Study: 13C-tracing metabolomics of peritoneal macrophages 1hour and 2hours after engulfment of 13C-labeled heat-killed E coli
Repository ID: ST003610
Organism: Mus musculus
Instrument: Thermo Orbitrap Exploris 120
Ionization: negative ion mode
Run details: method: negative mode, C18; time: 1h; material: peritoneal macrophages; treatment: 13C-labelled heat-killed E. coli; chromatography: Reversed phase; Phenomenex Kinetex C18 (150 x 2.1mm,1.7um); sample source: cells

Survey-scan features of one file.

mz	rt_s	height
136.892	147	2.2e6
436.283	147	1.4e6
446.243	147	1.2e6
145.963	148	1.9e6
136.892	148	2.5e6
769.502	148	2.1e6
823.550	149	1.9e7
795.518	149	1.4e6
116.929	149	2.2e7
885.549	149	1.4e8
98.395	149	7.4e6
98.507	149	3.7e6
265.148	149	1.2e6
297.153	149	1.0e6
136.892	150	2.2e6
911.565	150	3.2e6
719.487	150	1.9e6
158.939	150	2.0e6
849.565	150	1.1e6
413.247	151	1.6e6
835.534	151	4.9e6
536.381	151	1.5e6
747.519	152	6.2e6
745.503	152	3.2e6
117.929	152	2.3e6
85.948	152	9.0e5
116.929	152	1.9e7
367.270	152	1.3e6
773.533	153	6.1e7
85.949	153	3.1e6
779.554	153	2.9e6
771.518	153	2.9e6
86.060	153	1.2e6
861.550	153	8.4e6
389.247	153	1.5e6
871.570	153	1.2e6
327.233	154	5.8e6
363.210	154	2.3e6
897.586	154	1.3e6
657.529	154	9.9e5
799.550	155	3.8e6
136.892	155	3.7e6
158.939	155	2.1e6
441.263	156	3.0e6
369.258	156	1.3e6
443.260	156	1.3e6
116.929	156	1.9e7
444.246	156	3.1e6
589.336	156	2.0e6
887.565	157	4.5e6
393.296	157	8.8e5
227.202	158	5.2e6
557.497	158	2.6e6
136.892	159	4.1e6
158.939	159	2.1e6
303.233	159	1.3e7
339.210	159	2.7e6
633.529	159	1.9e6
913.581	160	3.7e6
134.895	160	1.3e7
135.895	160	1.4e6
329.249	161	2.2e6
365.226	161	8.1e5
583.513	161	9.9e5
441.278	162	1.3e6
253.217	162	2.6e6
365.265	163	1.0e8
116.929	163	1.9e7
136.892	163	4.2e6
587.339	163	4.9e6
590.338	163	8.0e5
145.963	163	1.9e6
797.533	164	1.1e6
132.900	164	7.9e5
279.233	164	6.3e6
609.528	164	1.7e6
515.282	165	9.4e5
116.929	165	1.9e7
158.939	166	2.1e6
391.262	167	3.1e6
487.268	167	8.8e5
721.503	167	2.8e6
747.518	167	1.2e7
773.534	168	2.7e6
241.217	168	1.7e6
116.929	168	1.8e7
513.356	168	1.2e6
365.250	168	9.1e5
305.249	169	1.1e6
134.895	169	1.3e7
863.566	169	1.9e6
480.310	169	9.0e5
775.550	170	1.2e6
801.565	170	8.3e5
368.266	171	7.3e6
116.929	171	1.8e7
135.895	171	1.7e6
391.262	171	9.5e5
158.939	171	2.3e6
485.271	171	1.9e6
367.270	171	1.7e6
134.895	173	1.5e7
134.895	174	1.2e7
331.264	174	2.1e6
367.242	174	1.2e6
510.365	175	2.1e7
158.939	175	2.6e6
132.900	176	8.4e5
116.929	176	1.7e7
158.939	177	2.5e6
572.482	178	1.4e6
136.892	179	5.3e6
145.963	179	1.8e6
158.939	179	2.9e6
255.233	180	4.5e7
134.895	180	1.7e7
135.895	180	1.9e6
351.221	180	1.7e6
291.210	180	1.1e6
132.900	180	9.7e5
585.529	180	7.5e6
509.362	182	6.4e7
511.359	182	2.3e7
116.929	182	1.7e7
367.270	182	1.5e6
202.079	182	2.8e6
135.895	182	1.8e6
112.986	182	1.0e6
134.895	182	1.2e7
281.249	182	8.8e6
611.544	182	1.4e6
317.225	182	9.9e5
723.517	183	1.9e6
367.270	184	1.3e6
117.929	184	2.1e6
116.929	185	1.6e7
202.079	185	2.7e6
114.935	186	9.5e5
135.895	186	1.6e6
158.939	187	2.9e6
116.929	188	1.8e7
116.929	189	1.7e7
116.929	192	1.9e7
134.895	192	1.4e7
512.362	193	7.1e6
722.513	193	4.3e6
202.079	193	2.5e6
393.278	193	1.3e6
155.866	194	9.0e5
134.895	194	1.5e7
135.895	194	1.8e6
419.152	194	1.7e6
158.939	194	3.0e6
153.869	195	1.3e6
132.900	195	8.5e5
421.148	195	8.6e5
135.895	196	1.6e6
134.895	197	1.5e7
136.892	197	4.7e6
145.963	197	1.6e6
116.929	197	1.9e7
513.366	198	9.1e5
117.929	198	2.3e6
158.939	199	3.1e6
116.929	200	2.0e7
158.939	201	2.8e6
367.270	202	9.6e5
117.929	203	2.5e6
135.895	203	1.4e6
749.532	203	1.4e6
775.549	203	1.0e6
145.963	206	1.9e6
571.325	207	1.3e6
136.892	207	4.1e6
158.939	208	2.8e6
116.929	210	2.1e7
341.174	210	1.2e7
677.550	210	8.8e6
653.459	210	2.3e6
748.529	210	2.0e6
749.589	210	1.4e6
275.054	211	4.3e6
445.239	211	1.7e6
570.331	211	1.1e6
655.455	211	1.0e6
523.378	211	9.4e5
820.563	211	1.1e6
92.928	212	8.4e5
134.895	212	1.3e7
613.560	212	3.7e6
277.051	212	2.1e6
654.462	212	1.2e6
283.264	213	3.4e7
319.241	213	2.7e6
135.895	213	1.6e6
379.252	213	1.5e6
614.563	213	1.5e6
92.928	213	8.7e5
444.246	214	8.7e5
153.869	214	1.5e6
367.270	214	8.5e5
202.079	214	2.7e6
116.929	215	2.3e7
569.329	215	3.1e6
755.527	215	1.1e6
750.592	215	9.5e5
116.929	217	2.7e7
135.895	217	1.6e6
117.929	217	3.2e6
116.929	218	2.9e7
114.934	218	1.7e6
118.927	219	9.4e5
116.929	219	3.5e7
145.963	219	1.6e6
158.939	220	4.4e6
117.929	222	4.7e6
794.548	222	1.7e6
768.531	222	1.3e6
746.513	222	1.0e6
701.594	222	9.7e5
751.549	222	7.9e5
116.929	222	4.0e7
593.373	222	9.5e5
737.537	222	9.2e5
118.927	222	1.2e6
114.934	222	2.2e6
88.004	222	9.2e5
788.545	223	3.5e6
786.529	223	3.2e6
838.560	223	2.6e6
810.529	223	2.3e6
750.545	223	1.6e6
473.385	223	9.6e5
766.539	223	8.0e5
155.002	223	1.3e6
818.592	223	1.3e6
92.928	223	1.2e6
812.545	223	1.1e6
89.024	223	1.0e6
792.576	223	9.2e5
760.513	223	9.0e5
165.019	223	8.6e5
844.607	223	8.5e5
533.406	223	6.6e6
391.306	223	3.0e6
365.219	223	2.7e6
305.197	223	2.4e6
377.086	223	2.2e6
221.121	223	1.4e6
391.315	223	1.1e6
94.925	223	8.9e5
137.892	223	8.2e5
375.294	224	1.1e7
136.892	224	5.6e6
519.391	224	3.5e6
351.203	224	1.4e6
255.233	224	1.1e6
141.017	224	1.1e7
116.929	225	6.4e6
127.001	225	1.9e6
134.895	225	1.8e7
136.892	225	8.0e6
134.895	225	2.3e7
200.893	225	3.0e6
118.924	225	2.9e6
135.895	226	2.6e6
122.970	226	2.1e6
132.900	226	1.2e6
96.960	226	1.1e6
360.839	226	1.0e6
239.078	226	2.2e6
180.941	226	8.6e5
278.870	226	8.0e5
134.895	226	2.0e7
276.875	226	2.9e6
98.972	226	1.7e6
198.897	227	7.9e5
134.895	227	1.6e7
178.945	227	1.5e6
238.912	227	1.1e6
145.963	227	1.5e6
236.916	227	1.3e6
116.929	230	5.8e6
136.892	231	4.0e6
134.895	231	1.1e7
116.929	233	6.1e6
134.895	234	8.9e6
135.895	234	1.0e6
145.963	234	1.4e6
194.906	238	4.8e6
141.017	238	2.3e6
136.892	238	1.1e6
116.929	239	4.8e6
116.929	242	4.7e6
145.963	242	1.3e6
136.892	242	8.1e5
145.963	243	1.3e6
116.929	245	4.5e6
141.017	245	1.2e6
134.895	246	1.8e6
141.017	246	1.1e6
145.963	247	1.3e6
145.963	250	1.3e6
145.963	251	1.3e6
116.929	252	3.8e6
116.929	253	3.9e6
141.017	254	9.0e5
145.963	255	1.3e6
202.079	255	1.3e6
134.895	255	1.0e6
145.963	256	1.3e6
134.895	257	1.2e6
116.929	257	3.7e6
145.963	258	1.3e6
134.895	258	1.1e6
145.963	259	1.3e6
116.929	260	3.4e6
141.017	261	8.1e5
145.963	261	1.4e6
134.895	261	1.1e6
145.963	262	1.3e6
134.895	263	1.1e6
116.929	263	3.2e6
145.963	264	1.3e6
134.895	265	1.0e6
116.929	266	3.2e6
145.963	266	1.3e6
116.929	269	3.1e6
145.963	270	1.3e6
145.963	273	1.3e6
194.906	275	2.1e6
116.929	275	2.9e6
145.963	275	1.3e6
116.929	276	2.9e6
116.929	279	3.0e6
194.906	280	2.1e6
145.963	280	1.3e6
202.079	280	1.3e6
134.895	280	9.1e5
145.963	281	1.3e6
116.929	284	2.8e6
116.929	287	2.7e6
145.963	287	1.3e6
145.963	290	1.3e6
145.963	291	1.3e6
134.895	291	8.9e5
116.929	292	2.8e6
145.963	293	1.3e6
202.079	293	1.3e6
145.963	295	1.3e6
145.963	296	1.3e6
145.963	298	1.3e6
116.929	298	2.6e6
